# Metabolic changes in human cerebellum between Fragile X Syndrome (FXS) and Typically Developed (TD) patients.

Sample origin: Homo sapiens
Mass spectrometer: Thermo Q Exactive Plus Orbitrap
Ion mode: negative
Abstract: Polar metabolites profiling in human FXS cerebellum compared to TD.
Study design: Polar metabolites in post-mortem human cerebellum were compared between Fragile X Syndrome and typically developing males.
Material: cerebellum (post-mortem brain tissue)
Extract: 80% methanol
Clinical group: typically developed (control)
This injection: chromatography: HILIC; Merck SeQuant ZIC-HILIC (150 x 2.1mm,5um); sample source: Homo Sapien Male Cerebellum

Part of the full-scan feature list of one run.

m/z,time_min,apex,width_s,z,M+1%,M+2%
150.066,3.48,2.0e5,26,-,-,-
717.694,3.50,4.7e4,13,-,-,-
183.066,3.53,2.0e5,12,-,-,-
82.029,3.55,2.2e5,28,-,-,-
146.024,3.55,2.2e5,23,1,10,-
97.039,3.55,7.5e4,29,-,-,-
139.075,3.55,2.9e4,16,-,-,-
92.024,3.58,2.4e5,25,-,-,-
105.045,3.58,2.0e5,6,-,-,-
107.024,3.58,1.5e5,10,-,-,-
138.066,3.58,1.4e5,21,-,-,-
99.019,3.58,1.3e5,22,-,-,-
110.035,3.58,1.3e5,15,-,-,-
95.024,3.58,9.6e4,22,-,-,-
108.019,3.58,9.2e4,21,-,-,-
134.071,3.58,8.1e4,19,-,-,-
174.078,3.58,7.1e4,7,-,-,-
160.062,3.58,5.6e4,10,-,-,-
135.067,3.58,4.5e4,10,-,-,-
224.094,3.58,3.3e4,16,-,-,-
253.084,3.58,2.8e4,9,-,-,-
718.364,3.58,2.7e4,10,-,-,-
186.078,3.60,2.5e5,9,-,-,-
118.040,3.60,2.4e5,6,-,-,-
163.062,3.60,2.4e5,9,-,-,-
150.066,3.60,2.2e5,7,-,-,-
159.067,3.60,2.1e5,9,-,-,-
133.051,3.60,1.9e5,7,-,-,-
122.035,3.60,1.9e5,9,-,-,-
175.062,3.60,1.9e5,9,-,-,-
121.051,3.60,1.8e5,9,-,-,-
123.055,3.60,1.8e5,22,-,-,-
124.051,3.60,1.8e5,9,-,-,-
107.043,3.60,1.7e5,12,-,-,-
147.067,3.60,1.6e5,9,-,-,-
162.066,3.60,1.6e5,7,-,-,-
189.078,3.60,1.5e5,7,-,-,-
198.078,3.60,1.4e5,7,-,-,-
137.035,3.60,1.3e5,19,-,-,-
177.077,3.60,1.3e5,9,-,-,-
172.062,3.60,1.3e5,6,-,-,-
144.056,3.60,1.2e5,7,-,-,-
149.046,3.60,1.1e5,9,-,-,-
187.062,3.60,1.1e5,6,-,-,-
146.071,3.60,1.1e5,9,-,-,-
173.046,3.60,1.0e5,12,-,-,-
216.089,3.60,1.0e5,7,-,-,-
213.089,3.60,9.8e4,6,-,-,-
202.073,3.60,9.6e4,7,-,-,-
160.051,3.60,8.8e4,7,-,-,-
190.073,3.60,8.8e4,12,-,-,-
146.035,3.60,8.8e4,7,-,-,-
116.024,3.60,8.6e4,6,-,-,-
168.999,3.60,8.2e4,13,-,-,-
161.082,3.60,8.2e4,9,-,-,-
185.082,3.60,8.1e4,12,-,-,-
161.046,3.60,8.1e4,9,-,-,-
210.078,3.60,7.8e4,7,-,-,-
200.094,3.60,7.6e4,7,-,-,-
212.094,3.60,7.6e4,6,-,-,-
191.093,3.60,7.5e4,9,-,-,-
201.078,3.60,7.2e4,7,-,-,-
133.040,3.60,7.0e4,6,-,-,-
166.061,3.60,6.8e4,9,-,-,-
108.056,3.60,6.5e4,18,-,-,-
184.062,3.60,6.5e4,9,-,-,-
214.073,3.60,6.4e4,6,-,-,-
188.057,3.60,6.3e4,9,-,-,-
164.046,3.60,6.3e4,12,-,-,-
228.089,3.60,6.3e4,10,-,-,-
96.055,3.60,6.3e4,9,-,-,-
123.019,3.60,6.2e4,19,-,-,-
158.046,3.60,6.2e4,7,-,-,-
119.024,3.60,6.1e4,9,-,-,-
196.062,3.60,6.1e4,6,-,-,-
204.089,3.60,5.9e4,9,-,-,-
191.057,3.60,5.6e4,7,-,-,-
203.093,3.60,5.5e4,7,-,-,-
164.082,3.60,5.4e4,9,-,-,-
237.089,3.60,5.2e4,13,-,-,-
174.067,3.60,5.2e4,9,-,-,-
176.082,3.60,5.0e4,4,-,-,-
135.055,3.60,5.0e4,7,-,-,-
135.030,3.60,4.9e4,9,-,-,-
239.105,3.60,4.8e4,11,-,-,-
156.056,3.60,4.7e4,7,-,-,-
200.057,3.60,4.6e4,7,-,-,-
119.060,3.60,4.3e4,12,-,-,-
151.062,3.60,4.3e4,9,-,-,-
199.073,3.60,4.2e4,7,-,-,-
242.105,3.60,4.2e4,10,-,-,-
169.051,3.60,4.1e4,6,-,-,-
177.041,3.60,4.0e4,6,-,-,-
251.105,3.60,4.0e4,16,-,-,-
158.072,3.60,3.9e4,6,-,-,-
199.062,3.60,3.8e4,6,-,-,-
205.073,3.60,3.8e4,6,-,-,-
120.019,3.60,3.8e4,10,-,-,-
230.068,3.60,3.7e4,4,-,-,-
136.996,3.60,3.6e4,61,-,-,-
211.073,3.60,3.6e4,6,-,-,-
232.084,3.60,3.5e4,9,-,-,-
176.057,3.60,3.4e4,7,-,-,-
187.073,3.60,3.4e4,6,-,-,-
203.057,3.60,2.9e4,7,-,-,-
222.078,3.60,2.8e4,5,-,-,-
176.046,3.60,2.7e4,6,-,-,-
153.030,3.60,2.6e4,9,-,-,-
146.965,3.63,2.3e5,59,-,-,-
121.028,3.63,1.7e5,15,-,-,-
173.082,3.63,1.4e5,10,-,-,-
111.055,3.63,1.3e5,26,-,-,-
225.089,3.63,9.4e4,6,-,-,-
165.077,3.63,8.7e4,9,-,-,-
152.046,3.63,7.5e4,10,-,-,-
162.078,3.63,7.5e4,7,-,-,-
150.030,3.63,7.4e4,9,-,-,-
138.030,3.63,5.9e4,12,-,-,-
178.061,3.63,5.2e4,9,-,-,-
140.046,3.63,4.8e4,10,-,-,-
255.100,3.63,4.3e4,16,-,-,-
127.050,3.63,4.3e4,15,-,-,-
230.105,3.63,4.1e4,9,-,-,-
162.030,3.63,3.9e4,9,-,-,-
243.100,3.63,3.8e4,10,-,-,-
223.073,3.63,3.6e4,4,-,-,-
137.046,3.63,3.5e4,10,-,-,-
227.105,3.63,3.5e4,11,-,-,-
252.101,3.63,3.2e4,10,-,-,-
219.992,3.63,3.0e4,12,-,-,-
199.097,3.63,3.0e4,23,-,-,-
137.071,3.63,2.9e4,13,-,-,-
282.111,3.63,2.8e4,6,-,-,-
152.923,3.65,3.3e4,47,-,-,-
95.979,3.65,3.1e4,72,-,-,-
145.086,3.65,2.7e4,57,-,-,-
87.044,3.68,1.7e5,218,-,-,-
133.991,3.70,2.0e5,15,-,-,-
150.066,3.70,1.2e5,6,-,-,-
183.967,3.70,3.1e4,54,-,-,-
107.037,3.70,2.9e4,10,-,-,-
114.055,3.72,3.4e4,26,-,-,-
87.044,3.75,1.6e5,7,-,-,-
177.022,3.75,8.9e4,16,-,-,-
97.028,3.75,2.8e4,9,-,-,-
146.965,3.77,2.5e5,9,-,-,-
133.991,3.77,1.9e5,6,-,-,-
131.035,3.77,1.3e5,6,-,-,-
194.876,3.77,2.9e4,9,-,-,-
206.046,3.80,4.4e4,120,-,-,-
135.055,3.80,3.5e4,7,-,-,-
164.082,3.80,2.6e4,6,-,-,-
291.959,3.82,9.3e4,16,-,-,-
191.082,3.82,5.4e4,19,-,-,-
192.033,3.85,2.5e5,19,-,-,-
152.001,3.85,1.5e5,10,-,-,-
116.923,3.85,2.7e4,10,-,-,-
201.906,3.87,5.7e4,70,-,-,-
133.991,3.89,1.9e5,6,-,-,-
255.089,3.89,5.4e4,21,-,-,-
246.008,3.90,7.8e4,11,1,7,-
138.909,3.92,4.2e4,107,-,-,-
122.024,3.92,3.1e4,40,-,-,-
212.002,3.94,4.7e4,10,-,-,-
243.899,3.94,4.1e4,34,-,-,-
155.070,3.94,3.0e4,16,-,-,-
204.913,3.94,2.7e4,22,-,-,-
133.065,3.94,2.7e4,13,-,-,-
225.089,3.95,7.1e4,9,-,-,-
224.094,3.97,3.0e4,6,-,-,-
242.105,3.97,3.0e4,7,-,-,-
110.975,3.97,2.7e4,50,-,-,-
220.147,3.99,3.7e4,13,-,-,-
151.012,3.99,2.9e4,12,-,-,-
116.931,3.99,2.9e4,10,-,-,-
159.067,4.02,2.5e5,9,-,-,-
133.051,4.02,2.5e5,9,-,-,-
107.043,4.02,2.5e5,7,1,8,-
122.035,4.02,2.4e5,7,-,-,-
121.051,4.02,2.4e5,9,-,-,-
82.040,4.02,2.3e5,6,-,-,-
147.067,4.02,2.2e5,9,-,-,-
118.040,4.02,2.2e5,9,-,-,-
99.019,4.02,2.1e5,7,-,-,-
107.024,4.02,2.1e5,6,-,-,-
198.078,4.02,2.1e5,6,-,-,-
138.066,4.02,1.9e5,6,-,-,-
110.035,4.02,1.9e5,6,-,-,-
162.066,4.02,1.8e5,9,-,-,-
114.018,4.02,1.8e5,9,-,-,-
86.023,4.02,1.7e5,6,-,-,-
177.077,4.02,1.7e5,7,-,-,-
81.044,4.02,1.6e5,7,-,-,-
95.024,4.02,1.6e5,6,-,-,-
189.078,4.02,1.6e5,9,-,-,-
173.082,4.02,1.6e5,10,-,-,-
108.019,4.02,1.5e5,6,-,-,-
125.035,4.02,1.5e5,9,-,-,-
76.003,4.02,1.4e5,4,-,-,-
146.071,4.02,1.4e5,7,-,-,-
